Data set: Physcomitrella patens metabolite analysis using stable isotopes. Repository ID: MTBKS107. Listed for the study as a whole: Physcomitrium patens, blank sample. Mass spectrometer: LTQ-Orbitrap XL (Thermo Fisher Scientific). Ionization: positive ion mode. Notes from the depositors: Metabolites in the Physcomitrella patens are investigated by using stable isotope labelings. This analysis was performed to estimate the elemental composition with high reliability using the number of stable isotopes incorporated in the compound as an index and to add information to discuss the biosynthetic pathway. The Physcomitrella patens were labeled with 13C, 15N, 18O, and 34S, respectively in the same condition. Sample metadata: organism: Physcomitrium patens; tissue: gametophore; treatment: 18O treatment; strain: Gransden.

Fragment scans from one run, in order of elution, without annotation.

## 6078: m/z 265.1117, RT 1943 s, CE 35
122.085:32, 144.159:14,
149.088:100, 234.221:6,
247.141:18

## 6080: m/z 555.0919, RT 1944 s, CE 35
271.118:11, 403.190:100,
404.142:22, 405.125:22,
419.137:6, 429.160:92,
430.154:24, 431.113:24,
481.213:5, 537.116:26,
538.250:6, 539.151:5

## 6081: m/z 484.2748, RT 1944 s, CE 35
231.091:16, 249.060:100,
266.272:5, 282.037:43,
284.042:20, 304.175:4,
304.892:11, 319.283:7,
340.132:4, 438.132:4,
440.348:8, 448.136:8,
448.935:5, 464.175:8,
466.236:46, 467.155:4,
474.798:7

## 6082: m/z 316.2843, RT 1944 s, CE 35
187.075:4, 253.061:7,
280.335:45, 281.181:6,
298.197:100, 299.211:9

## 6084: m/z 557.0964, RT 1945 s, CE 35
271.103:7, 273.144:4,
403.154:10, 404.181:10,
405.146:100, 406.141:21,
421.150:5, 429.071:6,
430.314:14, 431.155:99,
432.106:20, 437.147:20,
483.139:4, 538.405:5,
539.152:54, 540.114:7

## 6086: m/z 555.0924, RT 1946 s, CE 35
271.144:14, 403.131:96,
404.161:23, 405.152:27,
419.027:6, 429.070:100,
430.089:25, 431.155:26,
437.095:7, 481.133:6,
509.068:4, 537.166:24,
538.116:7, 539.269:6

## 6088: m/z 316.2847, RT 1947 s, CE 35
253.128:6, 256.195:4,
271.007:6, 280.295:37,
281.350:5, 298.178:100,
299.231:10

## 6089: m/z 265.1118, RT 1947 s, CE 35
122.027:30, 144.069:13,
149.085:100, 233.101:11,
234.172:5, 247.146:14

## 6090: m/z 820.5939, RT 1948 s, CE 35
280.022:9, 337.328:44,
369.443:7, 417.323:7,
473.703:8, 536.857:7,
540.421:14, 558.876:9,
634.704:7, 641.364:100,
658.308:18, 659.310:8,
664.753:10, 690.173:11,
699.220:26, 707.860:17,
708.620:9, 722.665:11,
728.564:7, 734.118:15,
738.715:11, 761.588:7,
788.527:15, 789.396:9,
794.811:15, 802.063:32,
805.895:8, 808.351:9

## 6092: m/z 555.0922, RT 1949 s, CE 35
271.181:13, 393.253:4,
403.153:100, 404.144:22,
405.197:27, 419.088:9,
429.122:99, 430.121:30,
431.132:26, 437.121:23,
481.191:7, 537.149:26,
538.127:11, 539.209:5

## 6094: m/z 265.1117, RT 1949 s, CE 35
122.057:34, 144.107:13,
149.105:100, 233.111:35,
234.173:4, 247.170:13

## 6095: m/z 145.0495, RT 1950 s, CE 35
99.127:26, 127.050:100

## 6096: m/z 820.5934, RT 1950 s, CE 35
337.251:21, 428.298:7,
489.210:6, 505.336:6,
569.649:21, 623.597:18,
641.440:100, 643.464:10,
658.613:14, 660.388:6,
664.861:12, 671.055:7,
679.353:10, 686.334:15,
689.113:9, 699.591:6,
707.575:12, 716.415:12,
734.846:10, 737.596:6,
757.899:8, 760.809:12,
776.178:9, 784.143:7,
785.459:8, 788.917:12,
802.019:42, 803.093:31

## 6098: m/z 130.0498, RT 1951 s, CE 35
83.947:100, 85.060:35,
109.955:4, 110.920:8,
112.114:4, 113.082:4

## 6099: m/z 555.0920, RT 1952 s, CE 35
271.184:10, 403.102:100,
404.107:21, 419.083:9,
429.121:96, 430.198:22,
481.189:5, 537.212:25,
538.216:6

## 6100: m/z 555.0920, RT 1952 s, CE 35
271.108:4, 353.135:4,
379.114:19, 404.419:6,
405.138:72, 406.171:9,
420.200:10, 431.082:62,
432.115:9, 437.133:100,
438.079:14, 513.427:4,
515.242:5, 539.246:14

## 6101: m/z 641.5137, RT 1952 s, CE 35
269.286:6, 335.413:5,
337.353:13, 359.351:4,
361.409:4, 365.247:5,
423.475:5, 503.502:7,
531.338:12, 549.473:39,
557.372:8, 567.566:16,
571.478:5, 595.223:4,
597.425:6, 613.492:5,
623.466:100

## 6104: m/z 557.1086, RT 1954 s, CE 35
271.115:9, 379.142:28,
380.215:6, 395.176:5,
403.088:39, 404.260:18,
405.164:100, 406.182:26,
407.195:16, 411.114:4,
420.289:13, 421.164:6,
429.083:34, 430.096:13,
431.146:67, 432.142:18,
433.128:13, 437.065:85,
438.088:17, 439.135:6,
513.324:6, 521.140:4,
537.208:10, 538.252:6,
539.214:23, 540.287:7,
555.138:56

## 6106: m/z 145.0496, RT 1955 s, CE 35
99.020:25, 126.935:100

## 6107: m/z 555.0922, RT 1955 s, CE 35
271.159:9, 403.121:100,
404.199:26, 419.046:11,
429.107:92, 430.210:25,
481.149:4, 537.137:27,
538.165:6

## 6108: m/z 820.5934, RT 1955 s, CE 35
337.294:100, 365.146:9,
502.544:7, 545.290:7,
557.621:6, 558.841:9,
614.787:7, 616.691:6,
619.005:9, 623.058:19,
623.682:32, 641.060:55,
641.721:39, 658.510:22,
679.540:7, 693.595:7,
696.923:13, 707.899:9,
719.272:8, 730.200:8,
734.436:23, 745.506:13,
748.388:6, 767.132:7,
768.156:7, 774.139:7,
785.294:34, 802.500:65

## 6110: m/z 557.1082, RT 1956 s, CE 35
271.156:8, 379.214:34,
380.221:6, 381.198:5,
403.152:23, 404.159:12,
405.217:100, 406.213:26,
407.173:19, 420.202:11,
421.249:5, 429.133:21,
430.179:12, 431.172:65,
432.155:17, 433.197:14,
437.095:47, 438.157:8,
521.155:4, 537.163:7,
538.149:7, 539.197:19,
540.182:5, 555.165:42

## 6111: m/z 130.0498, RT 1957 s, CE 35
83.980:100

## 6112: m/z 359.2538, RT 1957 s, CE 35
109.102:7, 111.099:5,
114.105:8, 125.099:7,
135.142:22, 152.098:12,
153.041:10, 155.173:17,
170.081:46, 171.041:18,
188.089:19, 267.126:5,
300.324:6, 313.263:7,
314.219:7, 323.339:10,
325.235:19, 339.095:5,
341.709:100

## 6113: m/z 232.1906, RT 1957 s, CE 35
81.038:9, 83.048:11,
93.086:9, 100.113:6,
107.098:11, 109.108:13,
111.097:10, 121.080:11,
123.092:8, 125.088:7,
147.071:4, 149.155:100,
161.119:11, 167.165:50,
174.197:22, 176.104:6,
186.023:13, 204.148:7,
214.117:10

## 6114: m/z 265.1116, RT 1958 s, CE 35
122.015:31, 144.094:16,
149.096:100, 233.122:40,
234.122:7, 247.175:12,
248.288:4

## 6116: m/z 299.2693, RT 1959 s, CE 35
100.080:100, 281.188:7,
282.074:17, 283.117:11

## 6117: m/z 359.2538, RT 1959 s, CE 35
107.061:11, 109.087:10,
114.120:21, 125.057:7,
135.012:36, 153.201:16,
155.136:28, 170.009:74,
171.151:33, 188.167:39,
241.145:5, 244.265:10,
267.252:7, 285.151:6,
295.157:7, 296.255:13,
300.265:15, 313.133:9,
314.161:28, 323.203:25,
324.170:7, 325.287:41,
336.937:8, 337.884:5,
339.287:9, 341.271:80,
341.889:100, 343.116:5

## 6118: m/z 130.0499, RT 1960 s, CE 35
83.994:100

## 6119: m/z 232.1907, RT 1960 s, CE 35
81.094:10, 82.997:9,
85.120:4, 93.101:8,
95.063:12, 97.112:12,
100.039:7, 108.958:8,
114.136:9, 124.972:6,
133.137:5, 149.180:100,
161.106:14, 167.183:41,
174.186:23, 186.200:18,
190.964:5, 204.110:5,
214.127:13

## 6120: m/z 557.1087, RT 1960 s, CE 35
379.190:32, 405.117:100,
406.217:16, 420.299:6,
431.134:72, 432.242:11,
437.097:26, 438.127:4,
539.255:15

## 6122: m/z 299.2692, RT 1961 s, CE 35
100.080:100, 281.172:8,
282.053:13, 283.094:9

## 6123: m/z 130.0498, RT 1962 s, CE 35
84.003:100

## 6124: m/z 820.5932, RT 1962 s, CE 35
287.184:10, 337.243:32,
370.815:5, 495.063:8,
609.212:7, 612.101:11,
623.472:8, 625.313:12,
634.034:6, 638.352:6,
641.349:100, 647.194:8,
648.772:5, 664.679:8,
673.582:7, 675.949:14,
679.845:10, 695.937:5,
703.038:5, 716.331:4,
730.476:11, 734.157:6,
762.401:4, 796.025:11,
799.582:13, 800.520:11,
801.643:10, 802.530:21

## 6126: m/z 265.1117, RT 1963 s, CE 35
122.047:32, 144.065:14,
149.071:100, 233.130:13,
234.219:6, 247.151:15

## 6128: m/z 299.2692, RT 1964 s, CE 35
100.074:100, 281.185:13,
282.135:26, 283.125:15,
286.119:6

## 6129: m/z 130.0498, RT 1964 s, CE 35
84.018:100

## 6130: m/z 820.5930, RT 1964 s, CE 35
337.245:43, 404.184:5,
419.204:6, 521.199:5,
623.136:7, 623.790:12,
636.907:5, 641.006:24,
641.621:62, 647.891:17,
657.911:10, 665.559:5,
695.310:10, 702.250:10,
723.000:5, 729.795:13,
730.408:5, 755.709:7,
760.218:5, 767.184:11,
773.261:7, 774.741:6,
782.776:7, 784.048:10,
784.850:17, 800.300:6,
802.395:100, 803.324:18

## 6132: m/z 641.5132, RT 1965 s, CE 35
269.261:5, 287.143:6,
337.376:9, 429.284:4,
477.455:4, 503.362:5,
531.499:9, 543.355:5,
549.461:43, 557.612:5,
567.600:7, 605.458:4,
613.219:5, 623.442:100,
632.401:5

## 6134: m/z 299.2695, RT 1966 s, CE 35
100.068:100, 253.202:8,
281.137:38, 282.094:62,
283.054:38, 284.101:6,
286.136:11

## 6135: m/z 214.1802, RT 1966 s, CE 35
95.064:5, 161.117:42,
179.222:76, 197.161:100

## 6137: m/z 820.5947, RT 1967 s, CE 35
270.305:7, 337.385:61,
379.382:8, 438.342:11,
474.490:13, 486.165:8,
499.512:10, 570.747:10,
598.465:8, 613.624:11,
618.918:9, 623.554:26,
632.072:23, 640.747:17,
641.552:100, 658.036:21,
664.010:12, 688.549:17,
696.720:12, 700.521:13,
758.459:21, 776.520:27,
782.456:9, 783.947:24,
785.268:28, 788.408:10,
802.050:64, 803.243:16

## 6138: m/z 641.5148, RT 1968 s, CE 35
245.290:4, 285.358:5,
337.299:11, 339.267:5,
365.419:4, 463.397:4,
478.306:5, 479.396:6,
491.411:6, 503.458:5,
515.447:4, 529.483:5,
531.435:9, 543.397:6,
549.438:40, 557.386:10,
567.592:15, 571.405:4,
585.316:8, 609.207:5,
621.215:6, 622.790:8,
623.502:100

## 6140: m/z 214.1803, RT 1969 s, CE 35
95.097:6, 121.072:4,
137.069:4, 161.159:51,
162.137:5, 173.026:9,
179.157:88, 180.146:9,
195.097:17, 197.136:100,
198.105:13

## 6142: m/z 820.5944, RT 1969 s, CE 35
283.327:16, 361.428:47,
387.216:11, 451.213:16,
575.152:11, 623.664:53,
639.747:12, 641.349:100,
641.983:43, 643.076:16,
658.350:26, 680.008:12,
707.898:22, 718.174:24,
719.195:17, 720.970:12,
731.179:26, 734.131:25,
751.591:16, 761.577:14,
762.698:22, 774.082:20,
784.750:13, 788.479:14,
801.818:55, 802.607:82,
803.500:37, 804.127:14

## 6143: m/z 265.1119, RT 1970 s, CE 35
122.033:29, 144.122:11,
149.087:100, 207.083:5,
233.277:6, 234.230:5,
247.110:13

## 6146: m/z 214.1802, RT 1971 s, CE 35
161.187:41, 173.092:6,
179.106:77, 180.143:9,
195.092:13, 196.157:30,
197.146:100, 198.240:12

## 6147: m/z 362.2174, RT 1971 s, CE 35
238.132:8, 256.192:8,
272.141:100, 306.009:79

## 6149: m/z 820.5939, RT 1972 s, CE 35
253.308:6, 287.144:6,
337.142:29, 361.397:12,
489.407:10, 540.686:9,
558.198:10, 587.638:7,
606.933:13, 615.966:6,
621.675:9, 623.312:18,
641.379:100, 650.371:10,
658.079:12, 658.703:12,
677.811:8, 706.011:10,
734.100:14, 740.546:6,
742.094:9, 760.700:10,
774.929:17, 784.932:8,
788.154:10, 790.159:10,
792.426:7, 802.298:28

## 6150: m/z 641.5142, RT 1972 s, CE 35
285.298:7, 287.258:10,
361.420:4, 411.389:4,
473.412:4, 475.351:4,
479.439:6, 531.500:12,
543.338:6, 549.559:39,
557.502:4, 567.485:9,
605.357:6, 613.350:6,
621.043:8, 623.424:100,
624.260:5

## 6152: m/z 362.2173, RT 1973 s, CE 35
238.107:10, 256.090:8,
272.180:100, 273.184:4,
306.013:79, 307.024:5
